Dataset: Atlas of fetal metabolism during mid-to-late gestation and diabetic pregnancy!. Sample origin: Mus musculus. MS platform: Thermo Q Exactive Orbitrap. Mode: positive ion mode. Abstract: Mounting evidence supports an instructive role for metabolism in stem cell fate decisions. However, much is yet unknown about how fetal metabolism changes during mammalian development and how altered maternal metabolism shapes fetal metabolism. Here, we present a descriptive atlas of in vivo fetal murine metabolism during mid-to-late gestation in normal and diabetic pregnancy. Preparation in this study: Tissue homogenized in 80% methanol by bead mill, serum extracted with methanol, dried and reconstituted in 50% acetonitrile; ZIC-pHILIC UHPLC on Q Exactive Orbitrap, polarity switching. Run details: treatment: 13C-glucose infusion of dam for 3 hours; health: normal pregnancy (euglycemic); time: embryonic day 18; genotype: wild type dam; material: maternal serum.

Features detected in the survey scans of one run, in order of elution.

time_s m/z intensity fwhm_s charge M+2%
1162 240.170 3.9e3 29 - -
1165 212.062 4.1e4 89 - -
1165 134.081 5.8e3 115 - -
1165 95.061 4.8e3 103 - -
1165 304.936 4.8e3 43 - -
1165 275.956 4.5e3 64 - -
1165 241.085 3.9e3 29 - -
1169 212.178 3.9e4 82 - -
1169 212.104 2.5e4 242 - -
1169 101.060 4.7e3 104 - -
1169 198.149 4.3e3 50 - -
1169 189.123 4.3e3 86 - -
1172 212.108 1.2e4 36 - -
1172 215.015 5.6e3 273 - -
1172 195.977 4.1e3 21 - -
1172 112.076 4.0e3 68 - -
1176 143.039 1.4e5 315 1 -
1176 297.959 2.9e4 306 - -
1176 213.094 2.0e4 18 - -
1176 340.915 1.7e4 296 - -
1176 202.068 1.5e4 299 - -
1176 240.047 7.1e3 276 - -
1176 223.979 5.2e3 247 - -
1176 196.117 4.8e3 96 - -
1176 180.101 4.5e3 43 - -
1176 217.006 3.9e3 32 - -
1180 405.198 4.6e3 196 - -
1180 119.085 4.1e3 29 - -
1183 212.049 6.8e3 25 - -
1183 203.052 6.1e3 146 - -
1186 217.949 6.4e3 268 - -
1186 360.901 5.4e3 146 - -
1186 545.997 4.2e3 46 - -
1190 384.904 6.7e3 283 - -
1190 216.123 5.2e3 287 - -
1193 212.120 8.9e3 50 - -
1197 212.127 4.3e4 46 - -
1197 212.065 1.2e4 43 - -
1197 279.092 4.4e3 61 - -
1201 212.014 3.6e4 54 - -
1201 219.982 3.4e4 297 - -
1201 282.924 6.4e3 251 - -
1201 127.112 5.5e3 315 - -
1201 188.091 5.0e3 176 - -
1201 299.955 4.6e3 209 - -
1201 313.954 4.3e3 50 - -
1201 199.014 4.2e3 21 - -
1201 193.143 4.1e3 25 - -
1201 206.102 3.9e3 47 - -
1204 76.040 2.3e4 335 - -
1204 296.925 2.2e4 293 - -
1204 191.110 5.9e3 308 - -
1204 118.073 5.3e3 257 - -
1204 447.345 4.9e3 247 - -
1204 287.221 4.7e3 85 - -
1204 198.016 4.4e3 61 - -
1208 212.130 3.5e4 57 - -
1208 374.902 2.2e4 299 - -
1208 221.016 9.4e3 283 - -
1208 223.954 7.7e3 287 - -
1208 182.028 4.9e3 79 - -
1208 242.999 4.8e3 54 - -
1211 300.922 1.2e4 283 - -
1211 437.897 7.7e3 268 - -
1211 139.075 4.7e3 50 - -
1211 116.107 4.4e3 103 - -
1215 162.070 1.2e4 335 - -
1215 359.921 1.0e4 283 - -
1215 202.107 6.4e3 311 - -
1215 118.120 5.5e3 89 - -
1215 400.880 4.7e3 43 - -
1219 257.153 4.4e4 285 - -
1219 145.018 2.2e4 335 - -
1219 274.959 7.5e3 283 - -
1219 155.981 4.2e3 15 - -
1219 217.006 3.9e3 36 - -
1222 212.074 9.2e3 107 - -
1222 173.080 7.4e3 319 - -
1222 234.206 4.0e3 54 - -
1222 112.076 4.0e3 22 - -
1226 212.116 1.1e4 121 - -
1226 212.070 8.4e3 85 - -
1226 118.052 5.3e3 143 - -
1226 113.096 4.8e3 176 - -
1226 152.070 4.0e3 43 - -
1226 367.910 4.0e3 25 - -
1226 397.905 3.9e3 57 - -
1233 235.977 4.7e3 138 - -
1233 96.024 4.1e3 50 - -
1237 89.071 5.6e3 308 - -
1237 538.838 5.3e3 230 - -
1237 278.927 4.3e3 28 - -
1237 536.163 4.2e3 53 - -
1240 212.127 4.0e4 21 - -
1240 212.053 1.2e4 147 - -
1240 212.108 1.0e4 68 - -
1240 148.096 6.4e3 319 - -
1240 275.977 5.9e3 255 - -
1240 208.154 3.9e3 35 - -
1244 212.175 3.6e4 35 - -
1244 437.923 1.1e4 232 - -
1244 224.940 4.2e3 53 - -
1244 348.977 3.9e3 43 - -
1247 450.009 5.0e3 132 - -
1247 89.108 4.9e3 148 - -
1247 352.937 4.5e3 57 - -
1247 199.014 3.9e3 25 - -
1251 273.959 6.0e4 293 - -
1251 212.060 3.9e4 102 - -
1251 274.943 1.8e4 293 - -
1251 178.968 1.4e4 276 - -
1251 280.983 6.6e3 269 - -
1251 101.060 5.3e3 151 - -
1251 171.088 4.8e3 139 - -
1251 151.086 4.2e3 32 - -
1251 206.138 3.6e3 18 - -
1254 196.966 1.3e4 297 - -
1254 212.138 1.2e4 68 - -
1254 213.184 4.1e3 43 - -
1258 233.967 2.3e4 278 - -
1258 313.954 4.7e3 46 - -
1262 216.047 1.3e4 283 - -
1262 212.057 1.2e4 11 - -
1262 335.906 4.2e3 141 - -
1262 210.061 4.1e3 46 - -
1265 218.984 6.3e3 261 - -
1265 171.120 3.9e3 35 - -
1265 331.943 3.7e3 25 - -
1269 188.164 4.1e3 67 - -
1272 294.024 9.2e3 247 - -
1276 188.175 2.6e4 106 - -
1276 203.006 1.3e4 279 - -
1276 201.972 6.9e3 272 - -
1276 367.910 4.4e3 24 - -
1276 110.060 4.3e3 28 - -
1279 198.000 4.1e4 293 - -
1279 274.993 3.2e4 288 - -
1279 257.967 8.3e3 272 - -
1279 375.924 6.4e3 197 - -
1279 300.200 5.3e3 308 - -
1279 342.169 4.9e3 225 - -
1279 139.075 4.0e3 49 - -
1283 120.024 1.7e4 325 - -
1283 212.009 1.6e4 25 - -
1283 259.962 8.7e3 272 - -
1283 222.945 8.1e3 283 - -
1283 118.121 4.3e3 28 - -
1283 201.993 3.9e3 78 - -
1283 316.990 3.7e3 21 - -
1286 215.973 1.2e4 276 - -
1286 116.002 6.1e3 276 - -
1286 171.172 5.3e3 38 - -
1286 545.997 5.3e3 129 - -
1286 415.915 5.2e3 212 - -
1286 95.061 3.7e3 21 - -
1293 197.016 9.4e4 286 - -
1293 250.993 4.8e4 275 - -
1293 174.000 3.6e4 279 - -
1293 251.977 2.5e4 288 - -
1293 277.956 1.4e4 268 - -
1293 244.117 5.8e3 283 - -
1293 134.081 5.0e3 176 - -
1293 96.024 4.2e3 38 - -
1293 117.139 4.2e3 42 - -
1293 220.925 4.2e3 63 - -
1293 181.030 4.1e3 50 - -
1297 199.996 2.8e4 279 - -
1297 163.029 2.0e4 311 - -
1297 156.002 1.5e4 258 - -
1297 147.101 6.3e3 319 - -
1297 359.946 5.0e3 115 - -
1297 189.123 4.6e3 77 - -
1297 145.085 3.9e3 28 - -
1297 152.070 3.7e3 53 - -
1300 282.972 9.9e3 186 - -
1300 138.055 5.0e3 172 - -
1300 352.936 4.8e3 35 - -
1303 199.980 1.3e4 275 - -
1303 155.990 8.1e3 286 - -
1303 81.017 6.6e3 329 - -
1303 213.184 4.3e3 28 - -
1303 205.118 4.2e3 49 - -
1307 212.174 3.5e4 28 - -
1307 264.158 6.1e3 290 - -
1307 173.136 4.5e3 69 - -
1307 216.159 4.3e3 38 - -
1311 212.126 3.6e4 25 - -
1311 212.074 8.8e3 87 - -
1311 143.070 5.3e3 265 - -
1311 198.016 4.4e3 119 - -
1311 186.123 4.3e3 63 - -
1314 212.057 2.2e4 28 - -
1314 219.971 7.2e3 243 - -
1314 188.024 6.2e3 144 - -
1314 239.148 6.1e3 304 - -
1314 229.154 6.1e3 311 - -
1314 196.117 5.8e3 133 - -
1314 116.107 5.0e3 25 - -
1318 138.070 6.0e3 247 - -
1318 215.102 5.0e3 172 - -
1318 118.100 4.5e3 94 - -
1321 212.014 3.9e4 21 - -
1321 245.019 1.1e4 240 - -
1321 162.045 1.1e4 265 - -
1321 84.045 5.3e3 122 - -
1321 355.945 4.2e3 45 - -
1321 331.943 3.7e3 35 - -
1325 212.177 4.0e4 84 - -
1325 195.977 9.2e3 132 - -
1328 419.914 8.2e3 236 - -
1328 341.937 5.1e3 98 - -
1328 210.061 4.3e3 24 - -
1331 174.013 8.6e3 219 - -
1331 352.970 6.6e3 215 - -
1331 347.980 5.7e3 211 - -
1331 277.972 5.4e3 108 - -
1331 251.993 5.2e3 215 - -
1331 226.097 5.0e3 133 - -
1331 348.977 4.2e3 63 - -
1331 421.320 4.1e3 48 - -
1331 126.055 4.0e3 17 - -
1335 121.019 2.8e4 251 - -
1335 212.117 9.5e3 59 - -
1335 159.007 6.9e3 208 - -
1335 152.070 4.2e3 20 - -
1335 224.941 4.0e3 34 - -
1335 176.128 3.9e3 83 - -
1335 206.138 3.6e3 35 - -
1338 119.040 1.4e5 311 - -
1338 97.992 3.9e4 304 - -
1338 173.016 3.7e4 261 - -
1338 247.982 2.5e4 251 - -
1338 95.040 1.6e4 179 - -
1338 325.959 1.2e4 244 - -
1338 139.029 1.2e4 236 - -
1338 180.061 1.0e4 268 - -
1338 100.025 1.0e4 276 - -
1338 118.006 6.7e3 276 - -
1338 242.157 6.0e3 301 - -
1338 260.942 5.3e3 176 - -
1338 140.021 5.2e3 265 - -
1338 96.024 4.5e3 21 - -
1338 95.061 3.8e3 24 - -
1342 195.982 3.6e4 290 - -
1342 403.936 1.4e4 250 - -
1342 203.993 1.4e4 247 - -
1342 157.028 1.0e4 279 - -
1342 142.051 9.0e3 297 - -
1342 281.970 8.9e3 236 - -
1342 180.002 8.4e3 269 - -
1342 164.024 6.0e3 119 - -
1342 191.027 5.2e3 143 - -
1342 271.089 4.9e3 14 - -
1342 201.029 4.5e3 69 - -
1342 288.195 4.3e3 65 - -
1345 269.004 2.0e4 186 - -
1345 337.939 9.9e3 275 - -
1345 260.997 9.2e3 243 - -
1345 263.960 5.6e3 136 - -
1345 200.932 4.7e3 80 - -
1345 188.091 4.7e3 105 - -
1345 234.206 3.7e3 27 - -
1348 142.005 2.1e4 301 - -
1348 168.043 1.6e4 283 - -
1348 124.041 1.5e4 314 - -
1348 227.062 4.7e3 17 - -
1348 218.182 4.5e3 83 - -
1352 453.901 8.7e3 247 - -
1352 186.036 6.1e3 111 - -
1352 342.169 4.5e3 58 - -
1355 179.027 7.6e3 268 - -
1359 166.046 1.1e5 304 1 -
1359 141.051 7.8e4 304 - -
1359 182.023 4.7e4 286 - -
1359 165.067 2.0e4 304 - -
1359 197.008 1.9e4 239 - -
1359 140.997 1.5e4 283 - -
1359 143.030 9.9e3 257 - -
1359 125.019 7.6e3 265 - -
1359 183.097 7.5e3 222 - -
1359 284.987 6.6e3 204 - -
1359 184.056 6.3e3 34 - -
1359 221.022 6.0e3 182 - -
1359 139.982 4.5e3 48 - -
1362 164.066 1.8e5 311 1 14
1362 123.040 1.3e5 314 1 14
1362 139.018 1.1e5 314 - -
1362 122.006 6.7e4 289 1 13
1362 137.984 3.7e4 296 - -
1362 162.929 3.2e4 300 - -
1362 275.090 2.7e4 182 - -
1362 180.044 2.1e4 317 - -
1362 163.032 1.9e4 293 - -
1362 198.097 1.8e4 196 - -
1362 239.963 1.6e4 247 - -
1362 291.068 1.6e4 207 - -
1362 96.958 1.5e4 290 - -
1362 312.999 1.4e4 179 - -
1362 143.048 1.2e4 290 - -
1362 223.986 1.2e4 250 - -
1362 225.020 1.1e4 179 - -
1362 267.976 9.7e3 132 - -
1362 240.997 8.7e3 233 - -
1362 219.989 8.2e3 276 - -
1362 188.941 8.1e3 297 - -
1362 177.993 8.0e3 283 - -
1362 220.919 7.8e3 275 - -
1362 261.945 6.9e3 276 - -
1362 304.936 5.8e3 175 - -
1362 155.981 5.0e3 125 - -
1366 120.972 5.4e4 300 1 15
1366 135.066 2.4e4 252 - -
1366 136.950 1.6e4 293 - -
1366 290.034 1.2e4 243 - -
1366 82.014 8.2e3 290 - -
1366 340.028 6.3e3 279 - -
1369 212.178 2.8e4 37 - -
1369 274.056 2.7e4 149 - -
1372 432.237 2.4e5 17 1 -
1372 290.268 2.4e5 17 1 -
1372 400.243 1.9e5 23 1 -
1372 415.210 1.3e5 17 1 -
1372 383.216 8.1e4 23 1 -
1372 304.247 7.5e4 20 - -
1372 327.007 6.7e4 20 - -
1372 329.004 6.6e4 17 - -
1372 212.128 5.1e4 51 - -
1372 288.252 5.0e4 17 - -
1372 315.252 4.3e4 13 - -
1372 217.179 4.3e4 657 - -
1372 310.236 3.9e4 10 - -
1372 330.216 3.7e4 17 - -
1372 351.936 3.6e4 281 - -
1372 256.058 3.6e4 41 - -
1372 346.981 3.6e4 267 - -
1372 258.206 3.6e4 10 - -
1372 212.105 3.4e4 185 - -
1372 406.221 3.3e4 20 - -
1372 293.221 3.3e4 17 - -
1372 423.248 2.9e4 17 - -
1372 213.094 2.6e4 41 - -
1372 284.196 2.6e4 99 - -
1372 370.232 2.5e4 20 - -
1372 310.200 2.5e4 13 - -
1372 297.159 2.5e4 16 - -
1372 394.351 2.5e4 13 - -
1372 262.237 2.4e4 17 - -
1372 438.377 2.4e4 17 - -
1372 306.299 2.4e4 13 - -
1372 201.159 2.3e4 23 - -
1372 339.263 2.2e4 13 - -
1372 418.892 2.1e4 296 - -
1372 316.187 2.0e4 13 - -
1372 313.189 2.0e4 16 - -
1372 255.231 1.9e4 16 - -
1372 249.185 1.9e4 16 - -
1372 257.221 1.9e4 17 - -
1372 353.206 1.9e4 20 - -
1372 328.201 1.8e4 13 - -
1372 212.081 1.6e4 37 - -
1372 130.050 1.4e4 231 - -
1372 335.156 1.3e4 27 - -
1372 212.033 1.3e4 40 - -
1372 166.975 9.9e3 33 - -
1376 228.195 3.6e5 20 1 -
1376 279.158 3.0e5 16 1 -
1376 278.210 1.6e5 13 - -
1376 149.023 1.6e5 23 1 -
1376 296.257 1.5e5 13 1 -
1376 117.070 9.3e4 16 - -
1376 295.237 8.0e4 13 - -
1376 258.242 5.8e4 13 - -
1376 212.012 5.5e4 51 - -
1376 332.278 5.2e4 13 - -
1376 205.085 5.0e4 20 - -
1376 318.299 4.8e4 13 - -
1376 267.206 3.8e4 13 - -
1376 244.226 3.6e4 16 - -
1376 222.148 3.4e4 16 - -
1376 200.164 2.8e4 23 - -
1376 447.912 2.7e4 13 - -
1376 405.198 2.6e4 23 - -
1376 216.195 2.5e4 16 - -
1376 246.196 2.4e4 16 - -
1376 214.180 2.4e4 20 - -
1376 261.159 2.1e4 20 - -
1376 211.169 2.1e4 20 - -
1376 230.211 2.1e4 13 - -
1376 316.283 2.1e4 13 - -
1376 318.938 2.0e4 23 - -
1376 227.200 2.0e4 16 - -
1376 313.982 1.9e4 45 - -
1376 378.899 1.8e4 288 - -
1376 162.112 1.8e4 23 - -
1376 166.086 1.8e4 27 - -
1376 177.127 1.8e4 16 - -
1376 212.164 1.7e4 16 - -
1376 174.148 1.7e4 23 - -
1376 373.944 1.7e4 231 - -
1376 256.226 1.7e4 17 - -
